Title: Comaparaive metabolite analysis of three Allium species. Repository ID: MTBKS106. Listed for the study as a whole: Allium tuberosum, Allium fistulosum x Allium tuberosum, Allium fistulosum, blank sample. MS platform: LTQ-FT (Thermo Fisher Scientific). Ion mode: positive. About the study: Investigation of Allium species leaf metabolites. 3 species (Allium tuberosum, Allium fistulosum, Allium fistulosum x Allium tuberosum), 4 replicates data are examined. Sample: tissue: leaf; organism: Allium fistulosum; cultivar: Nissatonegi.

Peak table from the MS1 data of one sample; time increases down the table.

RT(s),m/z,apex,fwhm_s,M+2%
2883,376.038,7.2e5,22,-
2886,235.181,7.0e5,6,-
2888,783.577,4.3e5,158,-
2894,380.033,2.5e5,14,-
2894,379.039,1.2e5,27,-
2897,782.572,8.6e5,147,-
2902,235.181,8.5e5,6,-
2902,379.039,1.2e5,18,-
2906,235.181,9.4e5,22,-
2915,235.181,9.1e5,6,-
2915,376.039,8.0e5,32,-
2928,235.181,8.4e5,14,-
2928,380.033,2.5e5,19,-
2928,379.039,1.2e5,14,-
2937,537.151,2.6e5,594,-
2938,235.181,8.4e5,23,-
2938,376.039,7.8e5,11,-
2940,780.556,1.2e6,105,-
2940,379.039,1.3e5,20,-
2941,235.181,8.6e5,6,-
2944,782.556,1.3e5,114,-
2958,756.557,7.3e5,173,-
2961,379.039,1.2e5,19,31
2963,235.181,8.7e5,9,-
2964,757.561,3.0e5,170,-
2965,782.558,1.2e5,56,-
2970,235.181,8.6e5,27,-
2975,235.181,8.6e5,11,-
2975,378.037,6.9e5,7,35
2975,601.427,6.4e5,24,8
2978,599.412,1.8e5,44,62
2988,376.039,8.0e5,29,-
2993,236.184,1.4e5,10,-
2998,376.039,7.7e5,6,-
3004,235.181,8.3e5,12,-
3007,379.039,1.1e5,19,-
3020,235.181,8.9e5,23,-
3020,376.039,7.5e5,23,-
3020,379.039,1.2e5,16,-
3022,380.033,2.6e5,21,-
3029,601.427,1.3e5,26,-
3035,379.039,1.2e5,13,-
3038,235.181,8.2e5,6,-
3041,235.181,9.4e5,18,-
3042,376.039,8.3e5,12,-
3047,380.033,2.7e5,18,-
3048,235.181,9.1e5,7,-
3053,1140.663,1.7e5,352,-
3056,236.184,1.3e5,35,-
3057,376.038,7.5e5,12,-
3059,1139.659,2.6e5,356,-
3059,380.033,2.5e5,23,-
3059,379.039,1.2e5,26,-
3065,235.181,8.0e5,6,-
3068,235.181,9.5e5,37,-
3069,732.565,1.5e5,22,-
3071,235.181,8.1e5,6,-
3074,619.438,3.1e5,11,7
3079,236.184,1.3e5,19,-
3085,235.181,8.8e5,5,-
3090,235.181,8.9e5,6,-
3090,776.236,1.2e5,217,-
3098,235.181,9.4e5,6,-
3098,376.039,8.8e5,11,-
3098,554.177,2.4e5,404,-
3098,379.039,1.2e5,21,-
3101,609.293,1.3e5,15,-
3103,235.181,9.0e5,15,-
3105,376.039,7.7e5,32,-
3105,380.033,2.6e5,32,-
3108,235.181,8.9e5,10,-
3111,609.281,1.5e6,1741,-
3111,609.272,2.6e5,571,-
3118,732.565,1.7e5,22,-
3120,235.181,9.1e5,24,-
3121,702.217,2.0e5,318,-
3125,235.181,8.1e5,7,-
3132,609.293,1.3e5,33,-
3134,380.033,2.5e5,28,-
3135,376.039,7.6e5,16,-
3135,1123.685,5.2e5,161,22
3139,235.181,8.6e5,25,-
3148,235.181,8.3e5,9,-
3162,956.636,1.2e5,35,-
3165,380.033,2.1e5,28,-
3165,615.500,1.8e5,28,10
3167,235.181,8.6e5,15,-
3178,235.181,7.8e5,11,-
3179,607.293,7.2e5,18,-
3179,1215.574,1.4e5,18,31
3181,607.282,1.2e5,18,-
3185,235.181,8.1e5,6,-
3193,583.417,3.0e5,19,-
3196,378.037,3.7e5,11,-
3196,600.405,2.2e5,15,-
3197,599.411,3.9e6,13,7
3197,380.034,1.4e5,7,-
3198,615.407,1.5e5,16,-
3201,376.039,5.6e5,10,-
3203,235.181,8.2e5,23,-
3208,376.039,5.9e5,13,-
3211,794.583,1.5e5,37,-
3213,615.501,1.7e5,29,7
3218,615.407,1.8e5,22,-
3221,599.411,6.1e6,14,7
3221,600.405,3.5e5,17,-
3221,583.417,2.3e5,17,-
3221,602.431,1.2e5,13,-
3224,376.039,5.3e5,9,-
3229,235.181,8.2e5,31,-
3230,376.039,5.7e5,7,-
3230,617.423,2.4e5,20,8
3242,376.039,6.4e5,12,-
3244,235.181,8.6e5,24,-
3247,376.039,6.3e5,7,-
3249,380.033,2.0e5,26,13
3249,282.280,1.3e5,9,-
3251,1139.661,2.1e5,75,-
3261,235.181,8.6e5,5,-
3261,376.039,6.8e5,23,-
3261,1123.686,5.5e5,77,-
3263,378.036,5.8e5,61,3
3265,236.184,1.3e5,11,-
3268,380.033,2.0e5,21,-
3282,235.181,8.8e5,14,-
3282,376.039,6.0e5,16,-
3288,235.181,8.2e5,7,-
3289,629.197,1.4e5,78,21
3291,642.213,1.9e5,75,-
3293,236.184,1.5e5,37,-
3295,1125.692,1.2e5,78,-
3297,628.197,3.6e5,76,-
3302,308.000,1.5e5,8,-
3304,376.038,1.7e6,8,82
3304,610.285,1.3e6,94,-
3304,540.614,6.2e5,8,-
3304,380.033,4.9e5,9,-
3304,377.042,2.3e5,8,-
3304,376.034,2.3e5,6,37
3305,610.275,2.0e5,14,-
3305,540.605,1.3e5,11,-
3307,235.181,8.3e5,17,-
3307,309.998,3.4e5,6,-
3312,309.998,4.9e5,17,-
3315,480.984,1.4e5,8,44
3318,308.001,5.2e5,21,-
3318,311.995,1.8e5,31,-
3318,376.039,1.4e5,11,-
3318,478.988,1.2e5,20,-
3319,818.986,2.7e5,40,-
3319,812.995,2.0e5,42,-
3321,814.991,5.5e5,41,106
3321,818.998,2.2e5,6,26
3321,480.985,1.6e5,8,-
3322,235.181,4.2e5,28,-
3335,309.998,5.4e5,10,-
3348,308.002,6.0e5,9,92
3348,609.272,4.4e5,89,-
3348,235.181,4.3e5,9,-
3349,311.995,2.7e5,21,-
3350,308.001,8.1e5,33,96
3356,311.996,2.0e5,12,-
3359,235.181,3.5e5,20,-
3363,308.002,5.0e5,6,-
3374,235.181,3.5e5,6,-
3381,308.002,5.1e5,7,-
3381,311.996,1.9e5,10,-
3387,309.998,5.4e5,19,-
3387,308.002,4.5e5,7,-
3387,235.181,3.6e5,17,-
3397,309.999,5.5e5,6,-
3404,235.181,3.4e5,10,-
3414,235.181,3.7e5,7,-
3416,309.997,6.9e5,4,-
